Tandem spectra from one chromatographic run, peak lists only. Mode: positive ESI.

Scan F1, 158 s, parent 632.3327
m/z 120.071: 158
m/z 129.093: 325
m/z 130.040: 154
m/z 147.065: 667
m/z 159.079: 101
m/z 169.085: 146
m/z 169.123: 97
m/z 187.095: 133
m/z 197.113: 97
m/z 201.109: 122
m/z 211.129: 91
m/z 217.117: 577
m/z 218.125: 132
m/z 229.075: 96
m/z 245.112: 534
m/z 294.124: 624
m/z 295.129: 113
m/z 391.170: 999
m/z 392.172: 339
m/z 431.193: 96
m/z 504.244: 228
m/z 632.331: 600

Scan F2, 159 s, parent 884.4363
m/z 199.125: 234
m/z 228.112: 297
m/z 257.099: 397
m/z 299.143: 461
m/z 299.178: 199
m/z 327.171: 999
m/z 398.201: 443
m/z 398.238: 449
m/z 413.176: 237
m/z 426.229: 487
m/z 484.201: 367
m/z 497.261: 511
m/z 583.263: 280
m/z 594.266: 288
m/z 611.291: 264
m/z 682.324: 818
m/z 683.326: 246
m/z 686.314: 223
m/z 795.394: 421
m/z 881.492: 315
m/z 882.494: 233
m/z 884.433: 803

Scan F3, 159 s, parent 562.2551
m/z 102.044: 216
m/z 116.058: 117
m/z 129.090: 110
m/z 132.089: 142
m/z 136.062: 82
m/z 143.068: 95
m/z 161.076: 202
m/z 171.060: 999
m/z 172.064: 80
m/z 189.069: 272
m/z 197.109: 191
m/z 213.066: 69
m/z 215.117: 456
m/z 231.075: 71
m/z 243.110: 98
m/z 245.162: 179
m/z 272.098: 157
m/z 300.090: 913
m/z 301.093: 113
m/z 318.099: 385
m/z 413.164: 71
m/z 431.172: 95

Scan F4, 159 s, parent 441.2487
m/z 110.060: 252
m/z 120.069: 302
m/z 129.090: 385
m/z 130.072: 189
m/z 136.062: 297
m/z 143.103: 384
m/z 147.099: 262
m/z 155.067: 189
m/z 158.076: 166
m/z 171.096: 366
m/z 171.133: 500
m/z 182.075: 214
m/z 186.070: 240
m/z 199.124: 237
m/z 200.082: 263
m/z 228.112: 400
m/z 242.126: 324
m/z 244.141: 999
m/z 270.154: 211
m/z 281.134: 203
m/z 299.142: 418
m/z 327.169: 221

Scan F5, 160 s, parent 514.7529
m/z 110.060: 445
m/z 112.078: 301
m/z 120.068: 402
m/z 129.089: 999
m/z 136.061: 453
m/z 152.089: 356
m/z 173.112: 319
m/z 175.099: 315
m/z 185.111: 649
m/z 186.104: 350
m/z 187.124: 443
m/z 199.159: 437
m/z 201.103: 861
m/z 211.123: 408
m/z 215.117: 521
m/z 217.115: 290
m/z 230.087: 278
m/z 242.126: 334
m/z 286.151: 319
m/z 300.127: 282
m/z 350.189: 278
m/z 512.269: 334

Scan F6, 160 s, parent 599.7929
m/z 102.046: 127
m/z 120.069: 354
m/z 129.051: 279
m/z 129.089: 165
m/z 136.064: 174
m/z 143.104: 686
m/z 155.064: 134
m/z 169.117: 139
m/z 171.096: 155
m/z 173.114: 121
m/z 197.110: 441
m/z 200.083: 160
m/z 201.102: 193
m/z 215.118: 999
m/z 216.122: 248
m/z 229.132: 113
m/z 243.110: 295
m/z 272.141: 128
m/z 315.098: 270
m/z 441.225: 182
m/z 514.751: 132
m/z 599.799: 215

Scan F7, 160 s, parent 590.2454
m/z 102.044: 115
m/z 120.069: 247
m/z 129.054: 75
m/z 129.089: 514
m/z 136.062: 160
m/z 170.102: 84
m/z 197.110: 296
m/z 200.085: 177
m/z 201.105: 98
m/z 213.067: 100
m/z 215.119: 999
m/z 216.122: 122
m/z 217.061: 121
m/z 235.087: 78
m/z 243.111: 124
m/z 244.071: 118
m/z 244.144: 95
m/z 276.145: 141
m/z 296.130: 107
m/z 298.073: 75
m/z 315.101: 202
m/z 476.228: 74

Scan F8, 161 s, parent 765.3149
m/z 129.090: 879
m/z 157.118: 882
m/z 159.076: 679
m/z 185.112: 847
m/z 187.053: 513
m/z 189.105: 830
m/z 201.069: 746
m/z 201.105: 463
m/z 244.070: 943
m/z 260.135: 426
m/z 315.102: 999
m/z 316.102: 326
m/z 344.112: 328
m/z 372.167: 503
m/z 382.170: 339
m/z 400.180: 399
m/z 428.173: 523
m/z 471.227: 560
m/z 585.264: 431
m/z 636.255: 337
m/z 671.266: 563
m/z 684.317: 408

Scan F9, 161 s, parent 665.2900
m/z 120.069: 630
m/z 158.084: 129
m/z 171.097: 320
m/z 181.080: 117
m/z 183.095: 92
m/z 185.073: 125
m/z 199.088: 430
m/z 201.105: 94
m/z 203.102: 149
m/z 204.105: 86
m/z 207.091: 87
m/z 215.117: 85
m/z 221.093: 193
m/z 229.097: 108
m/z 229.134: 363
m/z 245.104: 112
m/z 282.120: 167
m/z 300.132: 146
m/z 318.136: 999
m/z 319.139: 148
m/z 330.151: 89
m/z 465.190: 260

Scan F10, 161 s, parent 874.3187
m/z 110.061: 122
m/z 129.089: 124
m/z 200.083: 135
m/z 212.084: 359
m/z 229.130: 134
m/z 242.121: 126
m/z 272.134: 175
m/z 280.119: 117
m/z 283.113: 378
m/z 317.155: 119
m/z 330.098: 534
m/z 368.162: 126
m/z 397.177: 130
m/z 414.196: 999
m/z 415.200: 201
m/z 461.124: 148
m/z 580.279: 115
m/z 581.297: 267
m/z 582.289: 129
m/z 599.306: 141
m/z 870.430: 156
m/z 874.317: 180

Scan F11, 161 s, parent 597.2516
m/z 110.062: 208
m/z 120.070: 830
m/z 129.054: 298
m/z 129.091: 276
m/z 136.063: 226
m/z 143.104: 702
m/z 155.996: 356
m/z 157.115: 218
m/z 173.113: 213
m/z 185.149: 351
m/z 187.095: 250
m/z 187.127: 510
m/z 197.108: 319
m/z 199.162: 267
m/z 201.103: 372
m/z 215.118: 999
m/z 229.095: 211
m/z 229.134: 226
m/z 243.113: 236
m/z 308.969: 255
m/z 313.132: 346
m/z 356.183: 222

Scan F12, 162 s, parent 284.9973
m/z 92.041: 185
m/z 108.035: 999
m/z 109.038: 66
m/z 130.005: 152
m/z 132.001: 47
m/z 155.998: 902
m/z 157.000: 80

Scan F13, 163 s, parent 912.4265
m/z 127.075: 179
m/z 155.067: 327
m/z 252.113: 323
m/z 253.114: 107
m/z 294.157: 241
m/z 323.180: 302
m/z 330.138: 158
m/z 351.173: 283
m/z 438.199: 206
m/z 443.212: 86
m/z 549.221: 86
m/z 567.230: 225
m/z 568.229: 101
m/z 652.311: 179
m/z 662.293: 173
m/z 680.303: 770
m/z 681.308: 216
m/z 765.385: 106
m/z 775.370: 103
m/z 793.379: 588
m/z 794.382: 256
m/z 912.427: 999

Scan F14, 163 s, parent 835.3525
m/z 145.084: 232
m/z 173.077: 560
m/z 173.113: 813
m/z 201.106: 696
m/z 247.054: 212
m/z 284.137: 402
m/z 302.144: 828
m/z 304.108: 265
m/z 318.083: 337
m/z 355.168: 914
m/z 373.176: 583
m/z 401.115: 232
m/z 419.124: 999
m/z 476.212: 212
m/z 504.209: 239
m/z 518.182: 482
m/z 601.214: 413
m/z 619.224: 574
m/z 620.229: 285
m/z 700.272: 318
m/z 718.282: 322
m/z 835.351: 285

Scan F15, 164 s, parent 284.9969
m/z 92.041: 177
m/z 108.035: 999
m/z 109.037: 65
m/z 130.005: 123
m/z 132.002: 41
m/z 155.998: 785
m/z 157.000: 69

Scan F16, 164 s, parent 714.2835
m/z 120.069: 401
m/z 136.063: 580
m/z 155.068: 246
m/z 177.086: 186
m/z 187.127: 887
m/z 205.078: 267
m/z 215.120: 659
m/z 221.072: 256
m/z 280.104: 248
m/z 284.099: 840
m/z 285.102: 105
m/z 337.122: 107
m/z 368.129: 169
m/z 369.180: 172
m/z 378.170: 110
m/z 397.173: 333
m/z 435.186: 191
m/z 486.213: 999
m/z 487.216: 248
m/z 500.170: 316
m/z 554.249: 153
m/z 714.283: 107

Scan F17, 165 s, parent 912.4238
m/z 155.067: 643
m/z 212.084: 291
m/z 252.110: 418
m/z 258.083: 231
m/z 285.000: 224
m/z 286.112: 232
m/z 294.157: 444
m/z 301.126: 999
m/z 323.180: 361
m/z 324.182: 197
m/z 351.171: 299
m/z 438.191: 315
m/z 567.229: 319
m/z 624.901: 253
m/z 626.895: 220
m/z 652.316: 287
m/z 662.292: 263
m/z 680.300: 685
m/z 681.308: 255
m/z 793.373: 787
m/z 794.383: 391
m/z 912.423: 970

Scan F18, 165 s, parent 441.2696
m/z 116.060: 291
m/z 120.069: 35
m/z 185.149: 999
m/z 186.151: 116
m/z 199.163: 40
m/z 213.141: 667
m/z 214.144: 81
m/z 227.155: 43
m/z 229.135: 297
m/z 230.135: 33
m/z 326.212: 35

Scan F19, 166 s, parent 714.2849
m/z 120.069: 225
m/z 129.091: 156
m/z 136.063: 252
m/z 141.090: 187
m/z 155.066: 144
m/z 155.997: 141
m/z 169.083: 177
m/z 187.127: 213
m/z 199.161: 167
m/z 201.109: 172
m/z 203.120: 146
m/z 215.118: 251
m/z 268.143: 156
m/z 284.101: 462
m/z 284.998: 205
m/z 285.101: 189
m/z 286.152: 212
m/z 369.181: 269
m/z 385.213: 203
m/z 397.174: 529
m/z 486.214: 999
m/z 487.217: 331

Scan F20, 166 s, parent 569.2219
m/z 108.034: 126
m/z 110.061: 365
m/z 120.069: 225
m/z 136.064: 361
m/z 155.998: 780
m/z 166.047: 113
m/z 183.097: 116
m/z 192.085: 97
m/z 207.105: 103
m/z 228.112: 70
m/z 229.099: 108
m/z 235.098: 267
m/z 237.103: 999
m/z 238.106: 140
m/z 265.096: 202
m/z 283.119: 73
m/z 284.997: 552
m/z 285.109: 86
m/z 285.999: 72
m/z 286.994: 138
m/z 382.155: 72
m/z 400.128: 82

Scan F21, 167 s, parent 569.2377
m/z 110.064: 541
m/z 120.073: 254
m/z 136.067: 368
m/z 156.002: 124
m/z 166.051: 140
m/z 174.079: 89
m/z 183.102: 115
m/z 192.091: 160
m/z 193.086: 69
m/z 195.075: 73
m/z 207.111: 148
m/z 225.085: 69
m/z 229.104: 97
m/z 235.105: 303
m/z 237.109: 999
m/z 238.112: 167
m/z 257.122: 65
m/z 265.102: 184
m/z 283.125: 77
m/z 285.117: 67
m/z 400.137: 77
m/z 497.184: 84

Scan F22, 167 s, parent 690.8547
m/z 173.117: 167
m/z 183.101: 165
m/z 184.097: 206
m/z 200.091: 930
m/z 201.075: 773
m/z 201.110: 405
m/z 212.090: 999
m/z 218.100: 652
m/z 242.135: 230
m/z 280.149: 215
m/z 296.179: 403
m/z 297.177: 175
m/z 314.188: 201
m/z 325.167: 674
m/z 331.177: 218
m/z 385.221: 243
m/z 453.217: 278
m/z 513.271: 160
m/z 542.260: 388
m/z 543.261: 149
m/z 627.306: 161
m/z 655.342: 179

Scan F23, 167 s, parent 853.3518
m/z 110.064: 195
m/z 120.071: 256
m/z 136.067: 143
m/z 159.081: 154
m/z 166.051: 115
m/z 183.101: 106
m/z 207.110: 114
m/z 228.121: 108
m/z 229.107: 112
m/z 235.106: 274
m/z 237.109: 999
m/z 238.113: 157
m/z 246.128: 107
m/z 265.103: 876
m/z 266.105: 147
m/z 412.159: 171
m/z 589.250: 130
m/z 647.773: 306
m/z 648.278: 125
m/z 721.312: 119
m/z 721.805: 111
m/z 853.352: 341

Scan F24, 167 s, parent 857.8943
m/z 102.046: 191
m/z 110.063: 179
m/z 120.074: 390
m/z 157.124: 448
m/z 159.081: 999
m/z 185.118: 537
m/z 189.111: 281
m/z 201.074: 223
m/z 201.113: 190
m/z 214.105: 344
m/z 235.104: 181
m/z 237.109: 364
m/z 244.077: 425
m/z 258.092: 242
m/z 265.102: 293
m/z 315.111: 288
m/z 343.141: 209
m/z 371.183: 234
m/z 372.187: 193
m/z 428.196: 193
m/z 763.339: 184
m/z 853.851: 196

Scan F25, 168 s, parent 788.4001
m/z 169.127: 265
m/z 197.121: 244
m/z 231.104: 154
m/z 242.140: 571
m/z 248.129: 144
m/z 259.166: 264
m/z 272.150: 999
m/z 273.153: 139
m/z 276.123: 247
m/z 299.160: 194
m/z 344.183: 166
m/z 361.209: 140
m/z 370.194: 557
m/z 371.195: 142
m/z 387.151: 189
m/z 419.212: 496
m/z 420.215: 134
m/z 472.236: 302
m/z 489.262: 361
m/z 517.256: 960
m/z 518.258: 284
m/z 788.400: 343

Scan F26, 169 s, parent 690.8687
m/z 120.074: 391
m/z 129.099: 203
m/z 159.081: 191
m/z 183.106: 350
m/z 185.118: 214
m/z 200.095: 745
m/z 200.133: 250
m/z 201.079: 566
m/z 201.115: 480
m/z 212.093: 999
m/z 214.109: 196
m/z 218.104: 346
m/z 229.142: 185
m/z 280.155: 238
m/z 296.187: 332
m/z 297.184: 212
m/z 314.160: 190
m/z 314.191: 300
m/z 325.175: 566
m/z 326.178: 269
m/z 413.201: 196
m/z 542.273: 226

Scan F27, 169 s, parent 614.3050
m/z 110.065: 292
m/z 120.076: 627
m/z 129.096: 847
m/z 130.044: 523
m/z 136.070: 382
m/z 148.053: 417
m/z 159.070: 626
m/z 169.128: 366
m/z 171.065: 267
m/z 173.119: 999
m/z 183.069: 289
m/z 185.085: 285
m/z 197.122: 368
m/z 201.116: 326
m/z 212.095: 298
m/z 215.133: 294
m/z 217.129: 296
m/z 229.105: 465
m/z 229.147: 294
m/z 245.118: 280
m/z 262.096: 328
m/z 314.156: 283

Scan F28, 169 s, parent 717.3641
m/z 101.067: 345
m/z 110.067: 181
m/z 120.075: 426
m/z 129.096: 266
m/z 143.112: 449
m/z 169.130: 195
m/z 171.106: 442
m/z 173.119: 202
m/z 197.120: 450
m/z 201.114: 181
m/z 215.129: 305
m/z 217.127: 291
m/z 229.146: 423
m/z 237.109: 204
m/z 243.128: 183
m/z 270.168: 191
m/z 272.151: 679
m/z 273.153: 269
m/z 299.159: 999
m/z 300.161: 295
m/z 419.216: 273
m/z 446.221: 200

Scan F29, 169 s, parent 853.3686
m/z 110.066: 253
m/z 120.075: 499
m/z 136.066: 171
m/z 185.085: 224
m/z 208.115: 174
m/z 209.125: 180
m/z 235.107: 371
m/z 236.116: 275
m/z 237.115: 999
m/z 238.114: 338
m/z 265.107: 786
m/z 300.142: 298
m/z 412.171: 172
m/z 513.223: 191
m/z 536.733: 177
m/z 599.773: 195
m/z 610.279: 177
m/z 647.793: 172
m/z 648.285: 230
m/z 714.324: 190
m/z 722.817: 219
m/z 853.370: 292

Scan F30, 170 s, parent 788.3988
m/z 101.066: 199
m/z 169.126: 266
m/z 171.105: 158
m/z 197.120: 307
m/z 231.102: 207
m/z 242.140: 796
m/z 259.165: 271
m/z 272.149: 999
m/z 273.151: 208
m/z 276.122: 211
m/z 299.160: 265
m/z 344.184: 200
m/z 370.193: 605
m/z 371.196: 152
m/z 387.150: 228
m/z 389.202: 179
m/z 419.211: 641
m/z 472.235: 289
m/z 489.261: 392
m/z 517.255: 696
m/z 518.258: 196
m/z 788.394: 270

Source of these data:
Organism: Homo sapiens
Instrument: maXis
Study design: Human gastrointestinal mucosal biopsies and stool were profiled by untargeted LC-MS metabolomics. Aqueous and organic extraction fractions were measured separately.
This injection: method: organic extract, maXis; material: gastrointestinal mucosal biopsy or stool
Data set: Human dataset
Tags: Human, Gastrointestinal tract
